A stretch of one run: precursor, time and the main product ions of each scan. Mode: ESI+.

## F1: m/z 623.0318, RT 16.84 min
strong (>30%): 393.9691 475.9990 477.9875 540.0042 558.0172 623.0324
medium (5-30%): 115.0873 125.9921 290.9253 331.9507 333.9545 353.9534 369.3049 413.9747 415.9689 455.9879 457.9725 478.9875

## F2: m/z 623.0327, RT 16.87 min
strong (>30%): 477.9877 540.0059 623.0322
medium (5-30%): 115.0867 289.9412 290.9272 299.2577 311.9430 331.9491 351.9627 353.9481 373.9669 393.9734 413.9800 415.9720 455.9857 475.9994 478.9852 509.4600 558.0155

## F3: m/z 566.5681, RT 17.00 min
strong (>30%): 299.2558 535.4706
medium (5-30%): 281.2962 282.2794 310.3074 311.2605 566.5701

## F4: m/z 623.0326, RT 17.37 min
strong (>30%): 393.9685 475.9961 477.9897 540.0046 558.0143 623.0304
medium (5-30%): 186.9612 246.9174 247.9306 267.9445 268.9840 269.9385 285.9504 287.9442 288.9330 289.9454 290.9271 292.9219 329.9564 331.0088 331.9539 333.9454 351.9593 352.9525 353.9539 373.9635 395.9643 413.9770 414.9739 415.9691 433.9962 455.9884 457.9785 478.9870 541.0063 559.0216

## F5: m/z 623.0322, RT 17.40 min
strong (>30%): 393.9716 475.9957 477.9898 540.0045 623.0314
medium (5-30%): 125.9928 244.9280 245.9335 248.9789 267.9422 269.9399 287.9489 288.9318 289.9411 290.9266 291.9415 292.9267 311.9471 329.9536 331.9559 333.9457 349.9632 351.9602 352.9502 391.9751 395.9679 411.9790 413.9780 415.9752 416.9626 455.9862 457.9861 495.9987 541.0034 558.0134 602.0294

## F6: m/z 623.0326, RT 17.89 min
strong (>30%): 393.9704 477.9899 540.0054 558.0135 623.0311
medium (5-30%): 125.9908 206.9697 228.9114 245.9347 248.9818 267.9404 269.9383 274.9326 289.9447 290.9282 291.9391 292.9243 309.9479 311.9459 329.9569 331.9540 332.9379 349.9576 351.9599 352.9403 373.9691 391.9733 395.9689 413.9796 414.9676 415.9722 455.9874 457.9813 475.9933 478.9869 541.0115

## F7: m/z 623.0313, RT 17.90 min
strong (>30%): 393.9722 475.9929 477.9880 540.0040 558.0176 623.0316
medium (5-30%): 125.9908 267.9407 269.9380 274.9308 287.9496 289.9423 290.9277 291.9380 309.9520 311.9507 329.9565 331.9542 332.9435 333.9494 349.9629 351.9594 353.9553 354.9383 371.9702 373.9651 391.9737 395.9670 413.9756 415.9735 433.9869 455.9849 457.9864 494.0103 541.0087 559.0143

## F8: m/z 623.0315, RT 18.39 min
strong (>30%): 331.9541 393.9718 455.9873 475.9955 477.9899 540.0060 558.0165 623.0309
medium (5-30%): 125.9904 204.9760 208.9651 245.9383 267.9382 269.9398 274.9308 287.9479 289.9452 290.9276 291.9416 292.9253 311.9460 329.9597 349.9624 351.9626 352.9471 353.9537 371.9667 373.9591 391.9727 395.9651 411.9809 413.9770 415.9734 457.9818 478.9756 541.0070

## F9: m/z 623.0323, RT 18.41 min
strong (>30%): 393.9690 475.9942 477.9908 540.0064 558.0174 623.0316
medium (5-30%): 204.9743 243.9361 245.9353 247.9326 267.9390 269.9405 274.9337 287.9481 289.9427 290.0072 290.9313 291.9395 309.9521 329.9575 331.9510 332.9360 333.9530 334.9267 351.9597 352.9456 353.9504 371.9674 373.9644 411.9884 413.9792 415.9718 455.9840 476.9954 496.0008 541.0042

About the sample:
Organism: Stenotrophomonas
Mass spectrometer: maXis 4G
Material: microbial isolate extract
Dataset: Subset of metabolome from diseased human lung for protocol example
